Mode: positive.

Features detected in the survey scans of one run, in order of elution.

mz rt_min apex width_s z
407.325 16.05 2.0e1 5 -
443.327 16.05 1.9e1 8 -
638.642 16.06 6.2e1 10 -
534.501 16.06 4.8e1 11 -
704.692 16.06 3.9e1 4 -
539.534 16.06 3.6e1 10 -
675.655 16.06 2.9e1 7 -
635.614 16.07 4.5e1 8 -
643.590 16.07 2.7e1 8 -
706.733 16.07 2.5e1 5 -
645.597 16.08 4.3e1 10 -
684.630 16.08 3.8e1 13 -
714.670 16.08 2.8e1 7 -
484.480 16.08 2.5e1 5 -
544.475 16.08 2.4e1 4 -
790.577 16.08 9.1e0 3 -
540.543 16.08 6.2e1 34 -
676.667 16.08 5.0e1 5 -
702.688 16.08 3.0e1 3 -
707.701 16.08 2.4e1 5 -
648.635 16.09 6.2e1 9 -
628.578 16.09 4.2e1 12 -
637.636 16.09 3.8e1 7 -
663.662 16.09 3.4e1 6 -
468.442 16.09 2.5e1 5 -
136.020 16.09 2.0e1 11 -
707.495 16.09 1.5e1 3 -
756.720 16.09 1.2e1 3 -
619.588 16.10 4.9e1 14 -
700.650 16.10 3.9e1 5 -
686.642 16.10 3.8e1 9 -
811.491 16.10 3.7e1 3 -
570.585 16.10 3.4e1 5 -
718.720 16.10 2.5e1 4 -
691.689 16.10 2.0e1 3 -
579.561 16.11 4.8e1 7 -
661.629 16.11 3.9e1 3 -
243.884 16.11 3.8e1 6 -
556.582 16.11 3.5e1 5 -
528.547 16.11 2.6e1 4 -
223.989 16.11 2.3e1 9 -
101.008 16.11 1.5e1 7 -
614.549 16.12 5.3e1 6 -
600.544 16.12 4.2e1 4 -
549.510 16.12 3.6e1 5 -
103.956 16.12 3.3e1 4 -
284.295 16.12 2.3e1 9 -
142.989 16.12 1.6e1 7 -
124.083 16.12 8.1e0 4 -
526.527 16.13 5.8e1 9 -
565.550 16.13 5.5e1 14 -
674.650 16.13 5.2e1 8 -
560.510 16.13 4.9e1 10 -
551.525 16.13 4.6e1 16 -
510.500 16.13 4.1e1 7 -
589.546 16.13 4.0e1 5 -
532.483 16.13 3.1e1 5 -
385.285 16.13 3.1e1 9 -
667.678 16.13 2.6e1 4 -
504.451 16.13 2.0e1 12 -
510.492 16.13 5.1e1 7 -
565.543 16.13 4.6e1 3 -
581.571 16.13 4.5e1 4 -
611.627 16.13 3.2e1 3 -
518.469 16.13 2.5e1 5 -
928.250 16.13 1.9e1 5 -
395.231 16.13 1.3e1 4 -
609.608 16.14 6.2e1 7 -
648.626 16.14 6.0e1 4 -
548.515 16.14 5.1e1 9 -
525.514 16.14 3.1e1 9 -
445.324 16.14 2.0e1 4 -
477.415 16.14 1.4e1 5 -
408.364 16.14 1.3e1 5 -
536.517 16.15 6.0e1 7 -
678.672 16.15 5.7e1 6 -
588.551 16.15 5.0e1 3 -
631.572 16.15 3.5e1 4 -
677.643 16.15 3.0e1 4 -
583.611 16.15 2.7e1 4 -
541.547 16.15 2.6e1 8 -
495.460 16.15 2.0e1 4 -
250.180 16.15 9.1e0 4 -
577.544 16.16 5.1e1 10 -
575.520 16.16 4.4e1 4 -
140.991 16.16 3.9e1 6 -
718.705 16.16 3.5e1 8 -
483.452 16.16 2.0e1 8 -
186.984 16.16 2.0e1 5 -
473.358 16.16 1.7e1 5 -
540.426 16.16 1.3e1 4 -
649.642 16.17 4.1e1 11 -
556.569 16.17 3.0e1 8 -
511.481 16.17 2.6e1 4 -
394.340 16.17 1.3e1 8 -
610.624 16.18 6.0e1 11 -
704.700 16.18 4.2e1 5 -
639.630 16.18 3.1e1 3 -
613.542 16.18 2.4e1 4 -
708.495 16.18 1.9e1 6 -
319.300 16.19 5.4e1 4 -
141.983 16.19 3.4e1 5 -
537.505 16.19 3.3e1 4 -
700.650 16.19 3.0e1 4 -
384.338 16.19 2.2e1 8 -
698.653 16.19 1.9e1 4 -
662.649 16.19 5.9e1 12 -
656.601 16.19 4.4e1 7 -
535.493 16.19 3.6e1 6 -
683.617 16.19 2.8e1 3 -
746.734 16.19 2.4e1 6 -
588.535 16.20 5.3e1 5 -
537.514 16.20 3.7e1 31 -
670.609 16.20 3.6e1 10 -
611.637 16.20 3.1e1 5 -
716.691 16.20 3.1e1 5 -
103.958 16.20 3.0e1 25 -
140.996 16.20 2.2e1 4 -
591.562 16.21 4.9e1 14 -
406.326 16.21 4.9e1 7 -
649.626 16.21 4.7e1 4 -
558.493 16.21 2.5e1 8 -
703.672 16.21 2.0e1 9 -
598.491 16.21 1.8e1 7 -
507.270 16.21 1.3e1 5 -
112.088 16.21 1.2e1 6 -
139.989 16.22 5.4e1 10 -
661.636 16.22 4.5e1 13 -
690.685 16.22 3.7e1 5 -
659.597 16.22 3.2e1 5 -
701.660 16.22 2.6e1 8 -
105.955 16.22 1.7e1 12 -
574.530 16.23 5.1e1 9 -
660.640 16.23 4.6e1 4 -
628.564 16.23 4.1e1 9 -
484.386 16.23 2.3e1 5 -
655.585 16.23 2.3e1 4 -
576.543 16.24 5.6e1 4 -
522.498 16.24 5.4e1 5 -
563.525 16.24 4.6e1 26 -
357.261 16.24 3.1e1 17 -
472.484 16.24 9.1e0 5 -
690.674 16.24 4.6e1 7 -
645.605 16.24 4.2e1 16 -
560.517 16.24 3.9e1 7 -
171.148 16.24 1.2e1 6 -
579.566 16.25 5.7e1 5 -
548.509 16.25 5.6e1 4 -
518.455 16.25 1.9e1 8 -
527.548 16.25 1.8e1 4 -
591.550 16.26 4.8e1 4 -
520.478 16.26 4.2e1 9 -
533.480 16.26 2.7e1 9 -
570.470 16.26 2.7e1 11 -
710.638 16.26 2.3e1 5 -
385.294 16.26 2.1e1 5 -
750.499 16.26 1.7e1 6 -
704.683 16.27 4.0e1 4 -
182.188 16.27 3.7e1 20 -
599.520 16.27 3.3e1 5 -
243.886 16.27 2.5e1 5 -
511.499 16.27 1.9e1 5 -
339.343 16.27 1.8e1 4 -
481.446 16.27 1.4e1 5 -
666.674 16.28 5.0e1 10 -
692.694 16.28 4.5e1 4 1
612.538 16.28 2.5e1 6 -
584.481 16.28 2.4e1 5 -
422.366 16.28 1.8e1 7 -
659.604 16.29 3.9e1 5 -
720.698 16.29 3.4e1 3 -
539.538 16.29 3.2e1 4 -
621.415 16.29 2.6e1 3 -
473.351 16.29 1.9e1 4 -
457.349 16.29 1.0e1 7 -
633.603 16.30 5.7e1 35 -
672.633 16.30 5.2e1 4 -
588.541 16.30 5.1e1 9 -
674.642 16.30 5.0e1 7 -
570.585 16.30 3.5e1 7 -
585.505 16.30 2.5e1 7 -
103.956 16.30 2.5e1 9 -
531.386 16.30 1.9e1 5 -
514.541 16.30 1.8e1 8 -
223.984 16.30 1.8e1 4 -
709.652 16.30 1.8e1 5 -
438.377 16.30 1.7e1 4 -
678.661 16.30 5.9e1 3 -
548.516 16.30 5.8e1 8 -
401.290 16.30 3.3e1 4 -
528.556 16.30 2.4e1 10 -
653.659 16.30 2.3e1 5 -
521.478 16.30 2.3e1 3 -
102.088 16.30 2.3e1 2 -
453.786 16.30 1.6e1 3 -
589.536 16.31 5.4e1 11 -
644.609 16.31 4.9e1 5 -
553.548 16.31 4.9e1 8 -
705.625 16.31 2.7e1 4 -
497.476 16.31 2.1e1 4 -
